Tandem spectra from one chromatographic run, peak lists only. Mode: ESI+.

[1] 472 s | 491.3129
491.3129 : 999 | 489.3093 : 56

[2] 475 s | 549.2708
513.2959 : 999 | 514.2972 : 322 | 491.3145 : 190 | 515.3115 : 136 | 492.3166 : 83 | 543.2997 : 55 | 80.9504 : 42 | 511.2879 : 35 | 525.2888 : 34 | 417.3142 : 25 | 507.2693 : 25 | 516.3210 : 25

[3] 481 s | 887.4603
887.4603 : 999 | 383.2061 : 19 | 415.3208 : 14 | 455.2262 : 10 | 773.4000 : 10 | 421.2330 : 9 | 416.3213 : 6 | 491.3164 : 6 | 189.1296 : 6 | 527.2541 : 5

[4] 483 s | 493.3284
493.3287 : 999 | 491.3140 : 117

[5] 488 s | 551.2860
493.3285 : 999 | 515.3123 : 936 | 516.3141 : 339 | 494.3307 : 251 | 548.3519 : 45 | 517.3129 : 44 | 548.8523 : 41 | 495.3360 : 35 | 545.3149 : 31 | 209.0775 : 31 | 549.2534 : 29

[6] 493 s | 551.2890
515.3123 : 999 | 516.3141 : 255 | 493.3343 : 122 | 517.3185 : 69 | 494.3376 : 56

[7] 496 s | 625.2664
622.0287 : 999 | 623.0315 : 249 | 540.0062 : 160 | 625.2662 : 159 | 538.2593 : 72 | 565.2466 : 58 | 477.9922 : 51 | 558.0173 : 45 | 566.2525 : 37 | 455.9858 : 35 | 393.9705 : 31 | 415.9709 : 30 | 539.2609 : 30 | 521.2531 : 26 | 541.0084 : 26 | 475.9940 : 26 | 413.9792 : 24

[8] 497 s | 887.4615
887.4619 : 999 | 383.2049 : 33 | 455.2258 : 28 | 269.1376 : 11 | 349.2048 : 11 | 343.1950 : 11

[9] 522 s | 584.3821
584.3824 : 999 | 581.3746 : 67

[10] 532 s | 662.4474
509.3239 : 999 | 507.3071 : 394 | 510.3277 : 347 | 662.4446 : 323 | 508.3187 : 113 | 511.3278 : 59 | 659.4341 : 52 | 193.1191 : 47 | 660.4410 : 46 | 123.0436 : 45 | 491.3103 : 42 | 209.0753 : 39 | 381.2884 : 34

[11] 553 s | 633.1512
633.1503 : 999 | 357.0663 : 113 | 356.0707 : 58 | 355.0719 : 53 | 301.0577 : 53 | 223.0652 : 45 | 285.0118 : 39 | 358.0662 : 34 | 287.0078 : 33 | 225.0417 : 28 | 281.0489 : 24 | 299.0656 : 24 | 227.0365 : 20 | 359.0666 : 20 | 361.0248 : 19 | 266.9984 : 18 | 224.0624 : 16 | 373.0915 : 14

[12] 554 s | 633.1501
633.1476 : 999 | 357.0692 : 138 | 355.0713 : 75 | 356.0713 : 63 | 301.0582 : 61 | 73.0475 : 57 | 299.0599 : 55 | 225.0500 : 48 | 151.0400 : 45 | 268.9956 : 44 | 197.0802 : 43 | 285.0085 : 41 | 211.0938 : 39 | 268.0030 : 34 | 167.0586 : 33 | 359.0692 : 31 | 223.0665 : 31 | 361.0222 : 29

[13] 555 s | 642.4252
642.4236 : 999 | 493.3255 : 271 | 491.3100 : 232 | 153.0026 : 109 | 494.3318 : 93 | 492.3157 : 83 | 137.0074 : 81 | 391.3092 : 80 | 475.1897 : 68 | 393.3074 : 53 | 221.1160 : 51 | 253.1059 : 49 | 121.0144 : 45 | 163.0727 : 43 | 155.0167 : 38 | 177.1123 : 36 | 311.2934 : 36 | 323.1971 : 36

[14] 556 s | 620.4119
540.0060 : 999 | 620.4117 : 500 | 477.9892 : 342 | 558.0152 : 321 | 393.9703 : 273 | 475.9915 : 220 | 455.9844 : 210 | 413.9778 : 178 | 415.9746 : 152 | 351.9596 : 106 | 457.9821 : 89 | 541.0065 : 83 | 331.9532 : 83 | 269.9335 : 72 | 291.9404 : 58 | 289.9435 : 53 | 125.9906 : 49 | 456.9946 : 47

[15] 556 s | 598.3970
598.3974 : 999 | 295.1133 : 39 | 197.0136 : 37 | 295.1569 : 32 | 137.0586 : 32 | 123.0405 : 29 | 184.8936 : 25 | 235.1266 : 23 | 291.1567 : 23 | 596.6057 : 23

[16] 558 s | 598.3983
598.3953 : 999 | 434.3038 : 58 | 177.1149 : 44 | 311.2917 : 44 | 89.0608 : 39 | 181.0838 : 39 | 209.0753 : 39 | 144.0763 : 37 | 195.0948 : 35

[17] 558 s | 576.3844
576.3843 : 999 | 123.0394 : 53 | 177.1103 : 41 | 574.4067 : 33 | 197.0788 : 25 | 184.8879 : 25 | 291.1573 : 25 | 369.1845 : 24 | 573.4562 : 24 | 210.1147 : 24

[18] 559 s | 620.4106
540.0081 : 999 | 477.9883 : 408 | 558.0179 : 338 | 455.9910 : 257 | 393.9718 : 204 | 475.9944 : 202 | 331.9532 : 156 | 415.9756 : 151 | 413.9781 : 150 | 620.4116 : 123 | 541.0110 : 111 | 289.9449 : 83 | 290.9280 : 73 | 351.9606 : 72 | 353.9512 : 64 | 269.9409 : 58 | 559.0203 : 48 | 391.9831 : 47

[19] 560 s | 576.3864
576.3835 : 999 | 573.4470 : 60 | 247.1274 : 48 | 237.1081 : 47 | 181.0861 : 43 | 429.0503 : 40 | 295.1581 : 39 | 574.4246 : 39

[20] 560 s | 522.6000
522.5975 : 999 | 237.1114 : 67 | 335.1522 : 57 | 279.1337 : 45

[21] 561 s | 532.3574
532.3568 : 999 | 282.2849 : 85 | 184.8898 : 59 | 123.0409 : 52

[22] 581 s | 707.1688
707.1684 : 999 | 357.0692 : 60 | 356.0687 : 41 | 299.0595 : 38 | 355.0706 : 35 | 281.0529 : 31 | 431.0875 : 30 | 371.1009 : 27 | 358.0674 : 21 | 361.0246 : 21 | 372.0987 : 20 | 373.0911 : 20 | 287.0067 : 19 | 359.0312 : 19 | 224.0658 : 18 | 223.0644 : 18 | 285.0106 : 17 | 225.0639 : 16

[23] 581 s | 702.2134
355.0701 : 999 | 223.0636 : 342 | 356.0721 : 336 | 299.0623 : 285 | 285.0096 : 269 | 359.0270 : 261 | 371.1020 : 220 | 429.0867 : 214 | 281.0504 : 212 | 357.0707 : 166 | 266.9986 : 122 | 361.0242 : 117 | 225.0518 : 108 | 360.0291 : 95 | 286.0071 : 91 | 149.0446 : 90 | 300.0650 : 90 | 430.0878 : 85

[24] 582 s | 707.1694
707.1683 : 999 | 357.0660 : 81 | 355.0706 : 50 | 223.0665 : 45 | 225.0575 : 36 | 360.0285 : 34 | 356.0694 : 34 | 299.0619 : 32 | 359.0266 : 30 | 287.0061 : 29 | 343.0188 : 27 | 284.8115 : 26 | 431.0846 : 24 | 300.0612 : 24 | 224.0641 : 22 | 430.0791 : 22 | 358.0728 : 22 | 285.0086 : 20

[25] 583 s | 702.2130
355.0702 : 999 | 223.0637 : 630 | 359.0272 : 571 | 299.0615 : 568 | 356.0698 : 512 | 285.0114 : 441 | 429.0880 : 390 | 371.0981 : 266 | 357.0681 : 261 | 281.0497 : 255 | 341.0164 : 253 | 225.0418 : 251 | 224.0635 : 188 | 430.0879 : 180 | 73.0464 : 178 | 342.0207 : 164 | 360.0331 : 146 | 266.9960 : 139

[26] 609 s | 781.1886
781.1877 : 999 | 355.0707 : 125 | 357.0676 : 112 | 356.0723 : 85 | 299.0620 : 75 | 301.0576 : 53 | 361.0255 : 49 | 223.0664 : 40 | 373.0953 : 37 | 431.0860 : 33 | 359.0267 : 33 | 300.0627 : 31 | 285.0089 : 30 | 360.0278 : 28 | 372.1013 : 26 | 149.0472 : 25 | 225.0435 : 24 | 358.0690 : 23

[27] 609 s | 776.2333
355.0696 : 999 | 299.0626 : 440 | 371.1008 : 355 | 223.0638 : 345 | 359.0303 : 318 | 356.0698 : 307 | 429.0899 : 219 | 281.0494 : 212 | 357.0659 : 178 | 285.0085 : 160 | 341.0184 : 145 | 372.1015 : 117 | 430.0918 : 105 | 360.0270 : 99 | 297.0823 : 98 | 224.0648 : 95 | 225.0447 : 91 | 373.0895 : 88

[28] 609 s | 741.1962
299.0606 : 999 | 281.0519 : 761 | 359.0296 : 666 | 239.0942 : 492 | 149.0451 : 416 | 415.0349 : 370 | 300.0623 : 366 | 167.0556 : 340 | 341.0161 : 306 | 360.0285 : 294 | 225.0430 : 289 | 282.0499 : 248 | 355.0684 : 245 | 221.0830 : 231 | 344.9780 : 198 | 283.0461 : 183 | 416.0383 : 178 | 429.0876 : 151

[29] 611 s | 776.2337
355.0702 : 999 | 223.0636 : 361 | 359.0316 : 336 | 371.0999 : 332 | 356.0696 : 285 | 299.0618 : 247 | 285.0100 : 218 | 341.0178 : 191 | 281.0526 : 163 | 429.0907 : 157 | 430.0850 : 142 | 357.0678 : 132 | 372.1035 : 104 | 225.0443 : 103 | 282.0533 : 97 | 300.0614 : 88 | 373.0962 : 86 | 360.0359 : 80

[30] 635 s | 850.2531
355.0690 : 999 | 371.1017 : 327 | 356.0694 : 322 | 299.0617 : 316 | 359.0296 : 312 | 429.0891 : 245 | 223.0621 : 221 | 357.0671 : 173 | 372.1015 : 158 | 281.0505 : 146 | 285.0082 : 131 | 341.0169 : 123 | 445.1211 : 107 | 297.0819 : 92 | 430.0901 : 89 | 225.0428 : 89 | 149.0439 : 86 | 300.0609 : 76

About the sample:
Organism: Acinonyx jubatus
Mass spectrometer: maXis
Study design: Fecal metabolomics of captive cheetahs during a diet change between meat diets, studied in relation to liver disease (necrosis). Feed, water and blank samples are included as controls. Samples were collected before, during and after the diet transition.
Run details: health: healthy; time: Day 7; treatment: diet change to new meat diet; material: feces; method: C18 positive ESI maXis
Project: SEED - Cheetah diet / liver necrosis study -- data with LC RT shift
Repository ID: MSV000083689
